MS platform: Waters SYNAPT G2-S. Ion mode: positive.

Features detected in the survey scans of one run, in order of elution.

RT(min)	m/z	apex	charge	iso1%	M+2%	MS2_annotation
4.44	369.152	3.9e5	1	14	-
4.44	193.063	2.7e4	-	-	-
4.44	391.134	1.6e4	1	19	-
4.44	311.149	1.4e4	-	-	-
4.44	184.057	1.1e4	-	-	-
4.44	293.138	9.8e3	-	-	-
4.44	193.121	7.4e3	-	-	-
4.44	135.117	6.8e3	-	-	-
4.44	431.122	6.1e3	1	19	-
4.44	400.082	6.0e3	-	-	-
4.44	269.136	5.5e3	-	-	-
4.44	172.977	4.2e3	-	-	-
4.51	330.228	4.6e4	-	-	-
4.57	285.185	2.6e3	-	-	-
4.57	411.163	2.2e3	-	-	-
4.71	327.168	3.0e3	-	-	-
4.71	413.142	2.6e3	-	-	-
4.79	286.202	9.7e5	-	-	-	C15H28NO4+
4.79	303.086	1.6e4	-	-	-	C16H15O6+
4.79	203.107	3.9e3	-	-	-
4.85	180.102	5.8e3	-	-	-
4.85	190.934	4.4e3	-	-	-
4.85	268.911	4.3e3	-	-	-
4.85	424.191	4.0e3	-	-	-
4.85	195.912	3.9e3	-	-	-
4.85	137.988	3.5e3	1	11	-
4.90	267.121	3.7e4	1	13	-
4.90	449.178	5.2e3	-	-	-
4.90	283.086	5.1e3	-	-	-
4.90	209.117	3.0e3	-	-	-
4.90	289.103	2.6e3	-	-	-
4.98	330.227	1.4e4	-	-	-
4.98	297.167	2.5e3	-	-	-
5.12	363.105	2.1e4	-	-	-
5.12	281.118	1.7e4	-	-	-	C18H17O3+
5.12	407.164	1.1e4	-	-	-
5.12	133.065	4.6e3	-	-	-
5.12	199.022	2.2e3	-	-	-
5.12	300.131	2.2e3	-	-	-
5.18	463.157	1.6e4	1	19	-
5.18	151.076	4.0e3	-	-	-
5.31	497.142	4.8e4	-	-	-
5.31	113.964	3.8e3	-	-	-
5.37	286.202	2.7e4	1	18	-
5.45	328.212	1.4e4	1	18	-
5.45	345.179	3.4e3	-	-	-
5.51	330.228	9.4e3	-	-	-
5.64	125.097	3.4e3	-	-	-
5.64	327.168	2.5e3	-	-	-
5.72	369.152	9.1e3	-	-	-
5.72	454.210	4.0e3	-	-	-
5.78	465.195	4.0e4	-	-	-
5.78	298.202	7.1e3	-	-	-
5.78	267.121	5.1e3	-	-	-
5.78	341.121	4.6e3	-	-	-
5.78	274.144	4.5e3	-	-	-
5.84	519.220	1.5e5	-	-	-
5.84	330.228	5.8e4	-	-	-
5.84	565.261	4.6e4	-	-	-
5.84	450.176	3.7e4	-	-	-
5.84	331.228	3.1e4	-	-	-
5.84	288.217	3.1e4	1	16	-
5.84	469.204	2.1e4	-	-	-
5.84	285.185	2.1e4	-	-	-
5.84	239.180	1.1e4	-	-	-
5.84	356.243	1.0e4	-	-	-
5.84	467.189	6.8e3	1	19	-
5.84	497.236	4.5e3	-	-	-
5.84	159.117	3.4e3	-	-	-
5.84	431.186	3.0e3	-	-	-
5.84	252.131	2.8e3	-	-	-
5.84	472.158	2.7e3	-	-	-
5.84	480.186	2.6e3	-	-	-
5.84	128.062	2.5e3	-	-	-
5.84	293.172	2.4e3	-	-	-
5.84	141.070	2.1e3	-	-	-
5.84	374.253	2.1e3	-	-	-
5.84	143.086	2.1e3	-	-	-
5.92	180.102	1.5e4	-	-	-
5.92	166.087	8.9e3	-	-	-
5.92	203.107	7.9e3	-	-	-
5.92	463.157	4.5e3	-	-	-
5.92	400.269	3.7e3	-	-	-
5.92	372.239	3.3e3	-	-	-
5.92	187.112	2.6e3	-	-	-
5.92	201.128	2.4e3	-	-	-
5.98	455.224	2.2e4	1	22	-
5.98	435.199	1.3e4	-	-	-
5.98	411.199	1.2e4	-	-	-
5.98	249.112	1.1e4	-	-	-
5.98	413.214	5.7e3	-	-	-
5.98	275.126	3.3e3	-	-	-
5.98	225.110	2.9e3	-	-	-
5.98	499.214	2.8e3	-	-	-
5.98	427.157	2.6e3	-	-	-
5.98	235.169	2.5e3	-	-	-
6.06	300.217	7.3e5	-	-	-	C16H30NO4+
6.06	145.065	5.3e4	-	-	-
6.06	455.188	1.8e4	1	21	-
6.06	253.144	1.2e4	-	-	-
6.06	115.055	1.1e4	-	-	-
6.06	314.222	8.0e3	1	10	-
6.06	139.113	6.0e3	-	-	-
6.06	163.076	5.7e3	-	-	-
6.06	117.070	5.5e3	-	-	-
6.06	263.127	4.9e3	-	-	-
6.06	247.094	4.6e3	-	-	-
6.06	471.220	4.4e3	-	-	-
6.06	332.185	4.3e3	-	-	-
6.06	119.086	2.6e3	-	-	-
6.06	229.086	2.5e3	-	-	-
6.06	560.307	2.5e3	-	-	-
6.12	288.160	8.4e4	1	17	-	C17H22NO3+
6.12	486.173	2.5e4	-	-	-
6.12	533.235	2.2e4	1	29	-
6.12	310.141	2.0e4	1	24	-
6.12	449.178	1.1e4	-	-	-
6.12	453.209	7.1e3	-	-	-
6.12	203.071	6.6e3	-	-	-
6.12	291.119	6.1e3	-	-	-
6.12	299.201	4.9e3	-	-	-
6.12	351.141	2.3e3	-	-	-
6.12	233.154	2.2e3	-	-	-
6.12	187.149	2.1e3	-	-	-
6.20	356.243	3.0e4	-	-	-
6.20	457.203	1.1e4	1	24	-
6.20	607.307	9.9e3	-	-	-
6.20	412.284	9.4e3	1	28	-
6.20	297.167	7.4e3	-	-	-
6.20	525.269	6.4e3	-	-	-
6.20	507.256	4.9e3	1	27	-
6.20	273.109	4.6e3	-	-	-
6.20	486.282	3.7e3	-	-	-
6.20	411.162	3.5e3	1	28	-
6.20	207.103	3.3e3	-	-	-
6.20	145.101	2.7e3	-	-	-
6.20	409.146	2.6e3	-	-	-
6.20	398.254	2.4e3	-	-	-
6.26	310.202	9.1e5	1	16	-
6.26	365.120	5.5e4	-	-	-
6.26	358.259	4.9e4	-	-	-
6.26	564.249	2.7e4	-	-	-
6.26	329.211	2.5e4	-	-	-
6.26	251.128	1.9e4	-	-	-
6.26	505.240	1.8e4	-	-	-
6.26	199.022	9.6e3	-	-	-
6.26	271.206	8.3e3	1	21	-
6.26	121.102	6.2e3	-	-	-
6.26	490.264	5.8e3	-	-	-
6.26	189.090	5.3e3	-	-	-
6.26	149.097	5.3e3	-	-	-
6.26	429.262	4.5e3	-	-	-
6.26	373.274	4.2e3	-	-	-
6.26	317.211	3.6e3	-	-	-
6.32	253.195	7.5e3	-	-	-
6.32	237.111	5.4e3	-	-	-
6.32	133.102	3.4e3	-	-	-
6.32	281.173	3.3e3	-	-	-
6.32	488.297	3.2e3	-	-	-
6.32	151.112	2.8e3	-	-	-
6.32	233.117	2.1e3	-	-	-
6.32	232.997	2.1e3	-	-	-
6.40	367.136	3.2e4	1	17	-
6.40	549.266	1.7e4	1	30	-
6.40	201.055	1.6e4	-	-	-
6.40	336.217	1.6e4	-	-	-
6.40	476.191	1.2e4	-	-	-
6.40	344.243	1.2e4	-	-	-
6.40	333.242	7.3e3	-	-	-
6.40	453.173	4.8e3	-	-	-
6.40	551.280	3.9e3	-	-	-
6.40	389.120	3.8e3	-	-	-
6.40	147.080	3.5e3	-	-	-
6.40	123.117	3.2e3	-	-	-
6.40	172.976	3.2e3	-	-	-
6.40	353.157	2.9e3	-	-	-
6.40	249.111	2.8e3	-	-	-
6.40	293.136	2.7e3	-	-	-
6.40	191.106	2.5e3	-	-	-
6.46	302.233	4.0e5	1	14	-
6.46	287.201	4.2e4	-	-	-
6.46	413.178	2.2e4	1	19	-
6.46	435.199	2.2e4	1	23	-
6.46	430.295	8.9e3	1	35	-
6.46	201.164	7.2e3	-	-	-
6.46	305.186	6.0e3	-	-	-
6.46	135.118	5.4e3	-	-	-
6.46	269.190	4.5e3	-	-	-
6.46	331.229	4.2e3	-	-	-
6.46	237.148	3.7e3	-	-	-
6.46	219.175	3.6e3	-	-	-
6.46	335.221	2.9e3	-	-	-
6.46	437.178	2.8e3	-	-	-
6.46	349.199	2.5e3	-	-	-
6.46	259.167	2.4e3	-	-	-
6.46	375.178	2.2e3	-	-	-
6.54	439.193	5.9e3	1	30	-
6.54	314.175	3.5e3	-	-	-
6.54	217.032	2.8e3	-	-	-
6.54	535.250	2.4e3	1	38	-
6.54	245.154	2.3e3	-	-	-
6.54	135.081	2.2e3	-	-	-
6.54	177.091	2.2e3	-	-	-
6.60	314.233	3.2e5	1	16	-
6.60	356.243	5.4e4	-	-	-
6.60	274.144	4.5e4	-	-	-
6.60	589.297	4.1e4	1	29	-
6.60	355.263	3.3e4	1	25	-
6.60	451.194	2.9e4	1	23	-
6.60	448.305	1.6e4	1	30	-
6.60	371.258	6.1e3	-	-	-
6.60	353.247	5.8e3	-	-	-
6.60	279.158	5.3e3	-	-	-
6.60	389.268	4.8e3	-	-	-
6.60	275.162	3.6e3	-	-	-
6.60	413.266	3.5e3	1	22	-
6.60	326.233	3.4e3	-	-	-
6.60	373.273	3.1e3	-	-	-
6.60	203.180	3.0e3	-	-	-
6.60	189.164	2.8e3	-	-	-
6.60	433.185	2.1e3	-	-	-
6.68	295.152	7.9e3	-	-	-
6.68	272.128	5.7e3	-	-	-
6.68	138.055	3.6e3	-	-	-
6.68	204.087	3.3e3	-	-	-
6.68	309.167	2.5e3	-	-	-
6.68	481.204	2.2e3	-	-	-
6.74	358.259	2.1e5	1	19	-
6.74	316.248	3.7e4	1	20	-
6.74	355.173	1.9e4	-	-	-
6.74	490.207	7.3e3	-	-	-
6.74	391.136	5.7e3	-	-	-
6.74	321.167	4.5e3	-	-	-
6.74	183.120	2.1e3	-	-	-
6.80	412.284	4.3e4	-	-	-
6.80	470.287	3.5e4	-	-	-
6.80	357.279	1.2e4	1	29	-
6.80	591.312	1.1e4	1	37	-
6.80	179.143	8.5e3	-	-	-
6.80	161.133	7.4e3	-	-	-
6.80	337.253	6.7e3	1	28	-
6.80	237.149	4.5e3	-	-	-
6.80	219.175	4.2e3	-	-	-
6.80	487.229	3.2e3	-	-	-
6.80	519.219	3.1e3	-	-	-
6.80	319.242	2.3e3	-	-	-
6.80	319.190	2.1e3	-	-	-
6.88	328.248	2.8e5	1	18	-
6.88	253.142	1.1e4	-	-	-
6.88	535.287	8.3e3	-	-	-
6.88	432.310	6.2e3	-	-	-
6.88	275.124	3.9e3	-	-	-
6.88	149.133	2.8e3	-	-	-
6.88	257.227	2.5e3	-	-	-
6.88	291.158	2.1e3	-	-	-
6.94	467.152	6.7e4	-	-	-
6.94	340.248	1.5e4	-	-	-
6.94	533.235	1.2e4	1	31	-
6.94	485.235	6.8e3	-	-	-
6.94	441.209	5.9e3	1	26	-
6.94	261.110	5.8e3	1	17	-
6.94	227.071	4.8e3	-	-	-
6.94	393.152	4.0e3	-	-	-
6.94	243.211	3.1e3	-	-	-
6.94	415.193	3.0e3	-	-	-
6.94	511.251	2.1e3	-	-	-
7.02	414.300	1.2e4	1	29	-
7.02	255.211	9.2e3	-	-	-
7.02	489.246	7.2e3	-	-	-
7.02	384.275	5.6e3	-	-	-
7.02	251.128	4.5e3	-	-	-
7.02	163.149	2.4e3	-	-	-
7.02	479.226	2.1e3	-	-	-
7.08	533.272	6.9e3	-	-	-
7.08	357.279	5.0e3	-	-	-
7.08	428.280	3.4e3	-	-	-
7.08	344.189	3.3e3	-	-	-
7.08	631.345	3.1e3	-	-	-
7.08	325.163	2.3e3	-	-	-
7.16	342.264	4.3e4	1	24	-
7.16	437.215	1.5e4	1	25	-
7.16	322.141	7.5e3	1	17	-
7.16	250.178	5.1e3	-	-	-
7.16	300.160	5.0e3	-	-	-
7.16	203.180	3.1e3	-	-	-
7.16	459.196	3.0e3	-	-	-
7.22	448.306	8.7e4	-	-	-	C26H42NO5+
7.22	470.288	7.0e4	1	26	-	C26H41NNaO5+
7.22	468.272	1.4e4	1	34	-
7.22	234.625	1.3e4	2	35	-
7.22	355.263	8.2e3	-	-	-
7.22	430.295	7.3e3	-	-	-
7.22	447.293	5.2e3	-	-	-
7.22	492.269	4.9e3	-	-	-
7.22	491.261	2.1e3	-	-	-
7.28	288.290	7.7e4	-	-	-
7.28	513.267	9.6e3	-	-	-
7.36	477.209	7.2e3	-	-	-
7.36	465.208	2.3e3	-	-	-
7.50	493.276	4.0e3	1	24	-
7.55	416.315	9.9e3	-	-	-
7.55	449.251	4.4e3	-	-	-
7.55	139.989	2.9e3	-	-	-
7.63	400.248	4.6e4	-	-	-
7.63	350.254	2.6e3	1	35	-
7.63	293.207	2.5e3	-	-	-
7.75	304.301	4.6e5	-	-	-	C21H38N [M]+
7.83	437.193	4.7e3	-	-	-
8.02	337.105	2.5e4	-	-	-
8.02	307.189	3.5e3	-	-	-
8.10	332.331	2.3e5	1	22	-
8.10	359.240	4.4e4	-	-	-
8.43	289.154	3.8e3	-	-	-
8.57	365.136	3.6e4	1	18	-
8.62	269.209	8.8e3	-	-	-
8.62	335.219	6.6e3	-	-	-
8.62	313.236	5.9e3	-	-	-
8.68	335.126	2.0e4	1	18	-
8.68	351.100	6.0e3	1	15	-
8.68	279.194	2.3e3	-	-	-
8.76	301.141	4.7e4	-	-	-
8.76	551.325	3.5e3	-	-	-
8.76	639.380	2.5e3	-	-	-
8.76	149.024	2.2e3	-	-	-
8.96	639.407	8.5e3	-	-	-
8.96	283.225	6.7e3	-	-	-
8.96	355.246	3.8e3	-	-	-
8.96	228.233	2.9e3	-	-	-
8.96	327.251	2.3e3	-	-	-
9.04	375.250	1.2e4	-	-	-
9.04	331.224	1.1e4	-	-	-
9.04	419.277	6.7e3	-	-	-
9.04	313.214	3.2e3	-	-	-
9.10	309.204	6.0e3	-	-	-
9.29	341.267	7.5e4	1	18	-
9.29	385.293	5.0e4	1	18	-
9.29	297.240	4.1e4	1	16	-
9.29	429.318	3.1e4	-	-	-
9.29	473.343	7.2e3	-	-	-
9.29	184.889	3.5e3	-	-	-
9.29	374.303	2.4e3	-	-	-
9.29	362.302	2.2e3	-	-	-
9.37	399.308	4.8e3	1	21	-
9.37	443.334	4.1e3	1	22	-
9.51	311.256	4.8e4	1	16	-
9.51	355.282	1.9e4	1	23	-
9.51	144.102	3.3e3	1	14	-
9.51	362.926	2.2e3	-	-	-
9.51	256.264	2.1e3	-	-	-
9.57	337.235	7.4e3	-	-	-
9.57	487.360	5.6e3	-	-	-
9.57	226.952	4.2e3	-	-	-
9.57	531.385	3.7e3	-	-	-
9.62	170.097	5.7e3	-	-	-
9.84	173.079	9.5e3	-	-	-
9.84	813.692	4.3e3	-	-	-
9.89	369.298	1.8e4	1	21	-
9.89	325.272	1.0e4	1	20	-
9.89	413.324	9.8e3	-	-	-
9.89	457.350	6.0e3	-	-	-
9.89	158.964	2.7e3	-	-	-
9.97	550.628	4.6e3	-	-	-
10.22	427.339	3.3e3	-	-	-
10.22	383.314	3.3e3	-	-	-
10.22	471.366	2.5e3	-	-	-
10.30	215.126	3.4e3	-	-	-
10.63	393.297	7.8e3	-	-	-
10.63	217.105	6.3e3	-	-	-
10.63	413.266	2.6e3	1	26	-
11.09	311.126	2.1e3	1	20	-
11.15	441.298	5.3e3	1	32	-
12.07	610.184	7.6e3	1	53	37
12.20	684.202	3.3e3	1	60	44
12.28	357.147	2.8e3	-	-	-
12.28	125.083	2.7e3	1	11	-
12.34	813.693	8.1e3	1	52	-
12.34	840.712	4.2e3	-	-	-
12.34	808.736	2.3e3	1	39	-
12.34	787.677	2.2e3	-	-	-
12.61	124.088	9.1e3	-	-	-
12.67	685.435	6.7e3	1	43	-
12.67	663.452	3.6e3	1	38	-
13.13	467.204	7.0e3	1	19	5
13.21	229.141	5.5e3	-	-	-
13.21	273.167	2.6e3	-	-	-
13.21	781.704	2.4e3	-	-	-
13.26	371.163	9.7e3	1	20	-
13.26	839.709	7.2e3	-	-	-
13.26	216.923	4.6e3	-	-	-
13.26	230.141	4.0e3	-	-	-
13.32	194.118	5.1e3	1	15	-
13.32	118.087	5.0e3	-	-	-
13.32	103.956	3.8e3	-	-	-
13.46	108.962	2.2e3	-	-	-
13.54	131.931	5.5e3	-	-	-
13.73	113.964	1.5e4	-	-	-
13.87	137.988	9.5e3	1	9	-
13.87	141.959	2.2e3	-	-	-
13.87	130.967	2.1e3	-	-	-
